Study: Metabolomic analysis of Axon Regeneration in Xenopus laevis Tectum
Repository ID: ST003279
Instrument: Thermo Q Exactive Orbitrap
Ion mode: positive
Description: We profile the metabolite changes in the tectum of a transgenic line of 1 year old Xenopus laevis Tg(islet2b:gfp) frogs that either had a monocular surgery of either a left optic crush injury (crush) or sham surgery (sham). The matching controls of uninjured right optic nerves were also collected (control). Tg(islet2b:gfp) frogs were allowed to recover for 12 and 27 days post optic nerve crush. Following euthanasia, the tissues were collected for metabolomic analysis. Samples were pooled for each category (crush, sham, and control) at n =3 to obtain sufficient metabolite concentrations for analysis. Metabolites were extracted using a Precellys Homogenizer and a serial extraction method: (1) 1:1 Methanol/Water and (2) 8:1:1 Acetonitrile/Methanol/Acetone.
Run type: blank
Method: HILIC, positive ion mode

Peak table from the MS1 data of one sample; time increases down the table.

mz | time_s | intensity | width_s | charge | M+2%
389.1758 | 876 | 5.9e4 | 4 | 1 | -
158.1533 | 876 | 5.8e4 | 4 | - | -
391.1915 | 876 | 5.6e4 | 4 | 1 | -
296.2418 | 876 | 5.6e4 | 4 | 1 | -
155.1438 | 876 | 5.4e4 | 4 | - | -
233.0776 | 876 | 5.2e4 | 4 | - | -
122.0961 | 876 | 5.2e4 | 4 | - | -
254.2830 | 876 | 5.1e4 | 5 | 1 | -
114.1275 | 876 | 5.1e4 | 5 | - | -
314.3037 | 876 | 4.9e4 | 4 | 1 | -
172.1688 | 876 | 4.6e4 | 4 | - | -
250.2002 | 876 | 4.5e4 | 4 | - | -
302.2828 | 876 | 4.4e4 | 5 | 1 | -
88.1124 | 879 | 1.3e5 | 3 | - | -
83.0607 | 879 | 5.9e4 | 3 | - | -
74.0969 | 880 | 3.4e5 | 3 | 1 | -
113.1072 | 880 | 1.6e5 | 6 | - | -
146.1169 | 883 | 4.0e5 | 3 | 1 | -
97.0761 | 883 | 3.6e5 | 3 | - | -
167.1535 | 883 | 3.6e5 | 3 | 1 | -
102.1277 | 883 | 3.5e5 | 3 | 1 | 13
279.0920 | 883 | 3.5e5 | 3 | - | -
263.0876 | 883 | 2.8e5 | 3 | 1 | -
300.3246 | 883 | 2.8e5 | 3 | 1 | -
353.1435 | 883 | 2.6e5 | 3 | 1 | 4
87.1000 | 883 | 2.5e5 | 3 | - | -
95.0604 | 883 | 2.4e5 | 3 | - | -
100.1121 | 883 | 2.4e5 | 3 | 1 | -
132.1014 | 883 | 2.3e5 | 3 | 1 | 7
125.1070 | 883 | 2.3e5 | 3 | 1 | -
273.1659 | 883 | 2.2e5 | 3 | 1 | -
103.0947 | 883 | 1.8e5 | 3 | - | -
118.1224 | 883 | 1.7e5 | 3 | 1 | -
360.3606 | 883 | 1.4e5 | 3 | 1 | -
296.2933 | 883 | 1.3e5 | 3 | 1 | -
116.1068 | 883 | 1.2e5 | 3 | - | -
277.1127 | 883 | 1.2e5 | 3 | 1 | -
94.0652 | 883 | 1.1e5 | 3 | - | -
130.1586 | 883 | 1.1e5 | 3 | - | -
313.1969 | 883 | 1.0e5 | 3 | - | -
597.3370 | 883 | 9.8e4 | 3 | 1 | -
153.1380 | 883 | 9.7e4 | 3 | 1 | -
101.1074 | 883 | 7.8e4 | 3 | - | -
108.0806 | 883 | 7.7e4 | 3 | - | -
641.3630 | 883 | 7.5e4 | 3 | 1 | -
305.1555 | 883 | 7.5e4 | 3 | - | -
553.3110 | 883 | 7.4e4 | 3 | 1 | -
141.1380 | 883 | 7.3e4 | 3 | 1 | -
114.1275 | 883 | 6.9e4 | 3 | - | -
261.1296 | 883 | 6.9e4 | 3 | - | -
119.1176 | 883 | 6.8e4 | 3 | - | -
312.2881 | 883 | 6.8e4 | 3 | 1 | -
270.2778 | 883 | 6.4e4 | 3 | - | -
318.2906 | 883 | 6.3e4 | 3 | 1 | 34
685.3891 | 883 | 6.3e4 | 3 | 1 | -
346.3087 | 883 | 6.1e4 | 3 | 1 | -
337.1446 | 883 | 6.0e4 | 3 | 1 | -
123.0787 | 883 | 5.9e4 | 3 | - | -
537.3372 | 883 | 5.9e4 | 3 | 1 | -
81.0450 | 883 | 5.6e4 | 3 | - | -
279.0826 | 883 | 5.5e4 | 3 | - | -
493.3112 | 883 | 5.4e4 | 3 | 1 | -
581.3631 | 883 | 5.3e4 | 4 | 1 | -
127.1226 | 883 | 5.2e4 | 3 | - | -
349.1815 | 883 | 5.2e4 | 3 | - | -
318.2776 | 883 | 5.0e4 | 3 | 1 | 26
87.0919 | 883 | 4.8e4 | 3 | - | -
371.0905 | 883 | 4.7e4 | 3 | - | -
365.1555 | 883 | 4.6e4 | 3 | - | -
254.2830 | 883 | 4.6e4 | 3 | - | -
116.1431 | 883 | 4.5e4 | 3 | - | -
146.1169 | 887 | 3.6e5 | 2 | - | -
304.2984 | 887 | 3.4e5 | 3 | 1 | -
167.1536 | 887 | 3.4e5 | 2 | 1 | -
256.2986 | 887 | 3.3e5 | 2 | 1 | -
273.1659 | 887 | 3.1e5 | 3 | 1 | -
263.0876 | 887 | 2.9e5 | 3 | 1 | -
300.3246 | 887 | 2.9e5 | 3 | 1 | -
125.1070 | 887 | 2.8e5 | 3 | 1 | -
324.1496 | 887 | 2.7e5 | 2 | 1 | -
144.9816 | 887 | 2.5e5 | 5 | 1 | 45
353.1436 | 887 | 2.4e5 | 3 | 1 | -
132.1014 | 887 | 2.4e5 | 2 | - | -
217.1037 | 887 | 2.2e5 | 2 | 1 | -
118.1224 | 887 | 1.5e5 | 2 | - | -
215.1245 | 887 | 1.5e5 | 3 | 1 | -
139.1224 | 887 | 1.5e5 | 3 | - | -
296.2934 | 887 | 1.4e5 | 3 | - | -
313.1970 | 887 | 1.4e5 | 3 | 1 | -
203.1745 | 887 | 1.3e5 | 2 | - | -
153.1380 | 887 | 1.3e5 | 3 | - | -
130.1586 | 887 | 1.2e5 | 3 | - | -
360.3607 | 887 | 1.2e5 | 3 | 1 | -
277.1128 | 887 | 1.1e5 | 3 | 1 | -
337.1447 | 887 | 9.9e4 | 2 | - | -
141.1380 | 887 | 9.4e4 | 3 | - | -
193.1328 | 887 | 9.2e4 | 3 | - | -
261.1296 | 887 | 8.6e4 | 3 | - | -
240.1794 | 887 | 8.1e4 | 3 | - | -
116.1068 | 887 | 8.1e4 | 2 | - | -
118.0860 | 887 | 7.9e4 | 2 | - | -
305.1556 | 887 | 7.9e4 | 3 | - | -
312.2881 | 887 | 7.8e4 | 3 | - | -
255.1555 | 887 | 7.7e4 | 2 | - | -
389.1758 | 887 | 7.5e4 | 3 | - | -
346.3087 | 887 | 7.0e4 | 2 | - | -
119.1176 | 887 | 6.9e4 | 2 | - | -
391.1914 | 887 | 6.8e4 | 2 | - | -
331.2075 | 887 | 6.1e4 | 3 | - | -
141.1016 | 887 | 6.0e4 | 3 | - | -
296.2418 | 887 | 5.9e4 | 3 | - | -
127.1226 | 887 | 5.6e4 | 2 | - | -
158.1533 | 887 | 5.4e4 | 3 | - | -
270.2778 | 887 | 5.4e4 | 3 | - | -
173.0777 | 887 | 5.3e4 | 2 | - | -
349.1816 | 887 | 5.1e4 | 3 | - | -
122.0961 | 887 | 5.0e4 | 2 | - | -
553.3111 | 887 | 5.0e4 | 3 | - | -
597.3372 | 887 | 5.0e4 | 3 | 1 | -
250.2002 | 887 | 5.0e4 | 3 | - | -
336.2727 | 887 | 4.9e4 | 2 | - | -
226.9504 | 887 | 4.8e4 | 2 | - | -
155.1438 | 887 | 4.8e4 | 2 | - | -
280.2986 | 887 | 4.8e4 | 2 | - | -
233.0775 | 887 | 4.7e4 | 3 | - | -
318.2776 | 887 | 4.7e4 | 3 | - | -
641.3632 | 887 | 4.6e4 | 3 | - | -
114.1276 | 887 | 4.6e4 | 3 | - | -
254.2830 | 887 | 4.5e4 | 3 | - | -
314.3038 | 887 | 4.5e4 | 3 | - | -
273.1659 | 890 | 3.8e5 | 3 | - | -
132.1014 | 890 | 3.8e5 | 3 | 1 | 6
144.9815 | 890 | 3.6e5 | 3 | 1 | 43
353.1436 | 890 | 3.2e5 | 3 | 1 | -
296.2933 | 890 | 2.1e5 | 3 | 1 | -
118.1224 | 890 | 1.9e5 | 3 | 1 | -
277.1127 | 890 | 1.7e5 | 3 | 1 | -
360.3606 | 890 | 1.7e5 | 3 | 1 | -
153.1380 | 890 | 1.6e5 | 3 | - | -
105.0423 | 890 | 1.5e5 | 6 | - | -
203.1746 | 890 | 1.4e5 | 3 | - | -
312.2881 | 890 | 1.2e5 | 3 | 1 | -
116.1068 | 890 | 1.0e5 | 3 | - | -
597.3371 | 890 | 9.8e4 | 3 | 1 | -
346.3087 | 890 | 9.3e4 | 3 | 1 | -
270.2778 | 890 | 9.3e4 | 3 | 1 | -
553.3111 | 890 | 8.8e4 | 3 | 1 | -
641.3631 | 890 | 8.7e4 | 3 | 1 | -
119.1176 | 890 | 7.4e4 | 3 | - | -
158.1533 | 890 | 7.3e4 | 3 | - | -
141.1016 | 890 | 7.1e4 | 4 | - | -
280.2986 | 890 | 7.1e4 | 3 | 1 | -
155.1438 | 890 | 7.0e4 | 3 | - | -
118.0860 | 890 | 6.8e4 | 10 | - | -
254.2830 | 890 | 6.8e4 | 3 | - | -
279.0829 | 890 | 6.7e4 | 3 | 1 | -
122.0961 | 890 | 6.5e4 | 3 | - | -
318.2776 | 890 | 6.4e4 | 3 | - | -
172.1688 | 890 | 6.0e4 | 3 | - | -
318.2906 | 890 | 6.0e4 | 3 | 1 | 54
685.3893 | 890 | 5.8e4 | 3 | 1 | -
365.1555 | 890 | 5.8e4 | 3 | - | -
314.3037 | 890 | 5.6e4 | 3 | 1 | -
233.0775 | 890 | 5.5e4 | 3 | - | -
186.1844 | 890 | 5.4e4 | 3 | - | -
228.2676 | 890 | 5.4e4 | 3 | - | -
509.2852 | 890 | 5.3e4 | 3 | 1 | -
321.1294 | 890 | 5.2e4 | 3 | - | -
409.1814 | 890 | 5.2e4 | 3 | - | -
160.1325 | 890 | 5.1e4 | 3 | - | -
302.2828 | 890 | 5.0e4 | 3 | - | -
226.9504 | 890 | 4.8e4 | 3 | - | -
330.3138 | 890 | 4.7e4 | 3 | 1 | -
277.1036 | 890 | 4.5e4 | 3 | - | -
144.1377 | 890 | 4.4e4 | 3 | - | -
389.1758 | 894 | 9.4e4 | 7 | 1 | -
391.1914 | 894 | 6.1e4 | 7 | 1 | -
296.2417 | 894 | 6.0e4 | 5 | - | -
336.2727 | 894 | 5.1e4 | 4 | - | -
125.1070 | 895 | 3.7e5 | 6 | - | -
324.1496 | 895 | 3.3e5 | 5 | 1 | -
217.1037 | 895 | 2.5e5 | 5 | 1 | -
83.0607 | 895 | 1.9e5 | 9 | - | -
261.1296 | 895 | 1.2e5 | 5 | 1 | -
215.1244 | 895 | 1.2e5 | 4 | 1 | -
305.1556 | 895 | 1.1e5 | 6 | - | -
141.1380 | 895 | 1.1e5 | 6 | - | -
337.1447 | 895 | 1.1e5 | 5 | 1 | -
79.9900 | 895 | 1.0e5 | 8 | - | -
240.1794 | 895 | 8.8e4 | 5 | 1 | -
255.1554 | 895 | 8.8e4 | 4 | 1 | -
193.1327 | 895 | 8.6e4 | 5 | 1 | -
493.3112 | 895 | 7.0e4 | 6 | - | -
114.1275 | 895 | 6.7e4 | 6 | - | -
127.1226 | 895 | 6.3e4 | 5 | - | -
371.0904 | 895 | 5.4e4 | 5 | - | -
274.1692 | 895 | 4.9e4 | 5 | - | -
108.0807 | 895 | 4.5e4 | 6 | - | -
97.0761 | 898 | 3.8e5 | 5 | 1 | -
102.1277 | 898 | 3.0e5 | 6 | 1 | 6
100.1121 | 898 | 1.6e5 | 7 | - | -
95.0605 | 898 | 1.3e5 | 4 | - | -
89.1156 | 898 | 7.0e4 | 5 | - | -
81.0450 | 898 | 6.2e4 | 7 | - | -
94.0653 | 898 | 6.0e4 | 6 | - | -
123.0788 | 898 | 5.7e4 | 7 | - | -
101.1074 | 898 | 4.8e4 | 5 | - | -
87.0919 | 898 | 4.6e4 | 6 | - | -
